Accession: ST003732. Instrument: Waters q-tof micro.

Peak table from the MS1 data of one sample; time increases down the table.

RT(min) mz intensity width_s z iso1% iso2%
6.24 1044.593 9.5e2 1 - - -
6.25 872.130 8.6e2 3 2 75 -
6.25 898.597 8.0e2 4 - - -
6.25 942.608 6.1e2 2 - - -
6.25 428.807 1.2e3 3 2 45 -
6.25 927.630 9.0e2 2 - - -
6.25 860.630 7.9e2 2 - - -
6.25 818.406 7.2e2 2 - - -
6.25 903.629 7.0e2 2 - - -
6.25 880.625 5.7e2 1 - - -
6.25 879.713 5.4e2 3 - - -
6.25 819.502 1.2e3 1 1 45 -
6.25 911.647 1.1e3 3 - - -
6.25 898.618 1.1e3 2 - - -
6.25 819.352 1.1e3 2 1 83 -
6.25 903.618 6.8e2 1 - - -
6.25 818.384 6.6e2 2 - - -
6.26 871.633 9.2e2 2 1 69 -
6.26 947.654 8.4e2 1 - - -
6.26 818.278 8.3e2 2 - - -
6.26 844.672 8.2e2 3 - - -
6.26 520.378 7.7e2 3 - - -
6.26 1038.592 6.1e2 3 - - -
6.26 337.243 5.7e2 2 - - -
6.26 900.624 5.1e2 3 - - -
6.26 970.598 8.7e2 2 - - -
6.26 1045.626 8.2e2 2 1 49 -
6.26 819.991 7.5e2 2 2 74 -
6.26 905.611 5.3e2 2 - - -
6.26 820.161 4.6e2 2 3 122 -
6.26 941.603 7.3e2 2 - - -
6.26 948.636 5.2e2 2 - - -
6.27 902.608 1.2e3 2 - - -
6.27 240.234 4.8e2 7 - - -
6.27 906.120 5.8e2 2 - - -
6.27 880.639 6.2e2 1 1 64 -
6.27 429.313 5.0e2 2 - - -
6.28 1044.616 1.2e3 2 1 43 -
6.28 947.642 7.6e2 1 - - -
6.28 468.386 5.2e2 5 - - -
6.28 526.430 4.7e2 3 - - -
6.28 656.582 4.6e2 3 - - -
6.28 665.465 8.2e2 1 - - -
6.28 279.092 7.0e2 1 - - -
6.28 582.357 4.7e2 1 - - -
6.29 288.923 7.3e2 3 - - -
6.29 570.454 6.7e2 9 - - -
6.29 139.123 4.7e2 2 - - -
6.30 736.551 6.5e2 2 - - -
6.30 144.981 6.5e2 2 - - -
6.30 135.083 6.4e2 2 - - -
6.30 301.139 9.2e2 3 - - -
6.30 133.086 6.4e2 7 - - -
6.30 219.177 5.8e2 6 - - -
6.30 662.643 6.0e2 1 - - -
6.30 133.069 6.0e2 6 - - -
6.31 709.507 7.7e2 3 - - -
6.31 842.681 7.1e2 2 - - -
6.31 512.419 6.6e2 1 - - -
6.31 158.963 6.1e2 4 - - -
6.31 647.451 5.4e2 1 - - -
6.31 685.435 1.3e3 3 1 50 -
6.31 128.146 5.9e2 2 - - -
6.31 177.111 5.0e2 3 - - -
6.31 670.603 4.8e2 2 - - -
6.31 748.617 8.0e2 3 - - -
6.31 702.631 7.6e2 2 - - -
6.31 242.929 4.6e2 1 - - -
6.32 736.543 6.6e2 3 - - -
6.32 111.091 4.8e2 9 - - -
6.32 301.141 1.3e3 8 - - -
6.32 709.518 1.1e3 2 - - -
6.32 144.983 7.6e2 10 - - -
6.33 393.296 4.6e2 3 - - -
6.33 167.154 8.1e2 4 - - -
6.33 283.178 6.3e2 2 - - -
6.33 164.011 4.6e2 1 - - -
6.34 158.964 1.1e3 9 - - -
6.34 512.420 6.3e2 1 - - -
6.34 526.435 5.9e2 3 - - -
6.34 686.450 5.7e2 2 - - -
6.34 90.977 6.9e2 3 - - -
6.34 703.405 5.9e2 2 - - -
6.35 665.458 5.9e2 3 - - -
6.35 703.433 4.6e2 1 - - -
6.36 644.590 8.4e2 2 - - -
6.36 139.123 6.0e2 4 - - -
6.36 482.407 5.8e2 1 - - -
6.36 288.921 1.1e3 6 - - -
6.36 660.576 5.5e2 2 - - -
6.36 220.935 5.3e2 2 - - -
6.37 164.014 4.7e2 4 - - -
6.37 283.173 5.5e2 3 - - -
6.37 614.488 4.6e2 1 - - -
6.37 685.442 1.2e3 2 - - -
6.37 100.112 6.1e2 7 - - -
6.37 723.506 5.9e2 6 - - -
6.38 220.933 5.5e2 5 - - -
6.38 658.518 4.7e2 2 - - -
6.38 114.094 7.0e2 3 - - -
6.38 393.301 6.8e2 2 - - -
6.38 239.149 9.7e2 6 - - -
6.40 177.108 6.4e2 2 - - -
6.40 339.344 7.6e2 3 - - -
6.40 393.297 7.6e2 3 - - -
6.40 421.356 6.7e2 3 - - -
6.40 706.639 6.7e2 2 - - -
6.40 217.106 5.1e2 6 - - -
6.41 179.036 1.0e3 11 - - -
6.41 723.506 5.5e2 2 - - -
6.41 512.412 6.1e2 6 - - -
6.41 133.086 5.9e2 8 - - -
6.41 269.964 5.2e2 5 - - -
6.41 304.297 4.8e2 2 - - -
6.41 702.438 4.8e2 1 - - -
6.42 526.428 7.3e2 3 - - -
6.43 709.519 1.1e3 4 - - -
6.43 139.124 7.5e2 3 - - -
6.43 89.060 6.0e2 6 - - -
6.44 413.261 5.3e2 2 - - -
6.44 279.101 4.8e2 3 - - -
6.44 707.487 7.9e2 5 - - -
6.44 219.177 6.5e2 14 - - -
6.44 482.413 5.4e2 3 - - -
6.44 151.095 4.7e2 2 - - -
6.44 279.090 6.8e2 1 - - -
6.44 820.664 6.0e2 1 - - -
6.45 623.486 4.6e2 2 - - -
6.45 239.147 9.1e2 5 - - -
6.45 686.439 7.0e2 5 - - -
6.45 833.679 1.1e3 2 1 22 -
6.45 144.983 9.3e2 1 - - -
6.46 482.402 5.2e2 3 - - -
6.46 709.509 9.4e2 4 - - -
6.46 128.143 5.9e2 7 - - -
6.46 327.202 4.9e2 1 - - -
6.46 702.414 8.5e2 1 - - -
6.46 468.388 5.6e2 6 - - -
6.46 146.982 5.2e2 1 - - -
6.46 240.233 4.8e2 1 - - -
6.47 125.987 6.9e2 2 - - -
6.47 139.122 6.2e2 5 - - -
6.47 195.133 4.7e2 2 - - -
6.47 103.956 8.0e2 11 - - -
6.47 217.105 5.6e2 4 - - -
6.47 150.026 5.6e2 5 - - -
6.47 242.925 4.6e2 3 - - -
6.48 164.012 5.0e2 3 - - -
6.48 97.077 4.9e2 1 - - -
6.48 413.270 4.6e2 5 - - -
6.48 350.255 5.4e2 3 - - -
6.49 393.306 5.7e2 3 - - -
6.49 151.096 5.3e2 6 - - -
6.49 556.438 6.5e2 5 - - -
6.49 304.299 5.4e2 2 - - -
6.50 702.421 9.8e2 2 - - -
6.50 114.091 7.3e2 4 - - -
6.50 665.462 6.3e2 6 - - -
6.50 512.406 4.7e2 3 - - -
6.50 709.508 8.5e2 4 - - -
6.50 181.036 7.1e2 9 - - -
6.50 707.491 6.6e2 3 - - -
6.50 716.635 6.5e2 1 - - -
6.50 482.398 4.9e2 1 - - -
6.51 288.920 8.1e2 4 - - -
6.51 707.503 8.0e2 2 - - -
6.51 717.662 6.6e2 2 - - -
6.51 570.458 5.8e2 4 - - -
6.51 164.011 4.5e2 6 - - -
6.51 732.641 6.7e2 2 - - -
6.51 128.145 5.4e2 4 - - -
6.51 716.646 1.1e3 3 - - -
6.51 732.624 9.1e2 2 - - -
6.52 264.929 4.8e2 2 - - -
6.52 746.656 4.6e2 3 - - -
6.52 658.506 4.5e2 3 - - -
6.52 677.662 5.1e2 2 - - -
6.52 240.231 5.0e2 1 - - -
6.52 819.676 4.9e2 1 - - -
6.52 526.436 6.9e2 3 - - -
6.52 655.473 6.5e2 2 1 26 -
6.52 279.087 5.7e2 2 - - -
6.52 746.680 4.8e2 1 - - -
6.53 567.513 8.3e2 2 1 35 -
6.53 177.117 5.6e2 2 - - -
6.53 723.525 5.1e2 2 - - -
6.54 629.552 6.6e2 1 - - -
6.54 658.622 6.5e2 1 - - -
6.54 350.257 6.4e2 4 - - -
6.54 133.086 8.4e2 4 - - -
6.54 604.555 7.4e2 1 - - -
6.54 690.637 6.3e2 2 - - -
6.54 371.314 4.6e2 2 - - -
6.54 332.331 4.5e2 5 - - -
6.55 239.146 8.7e2 2 - - -
6.55 723.511 4.9e2 1 - - -
6.55 181.032 4.9e2 3 - - -
6.55 195.122 1.1e3 5 - - -
6.55 686.429 6.3e2 1 - - -
6.55 304.303 6.1e2 1 - - -
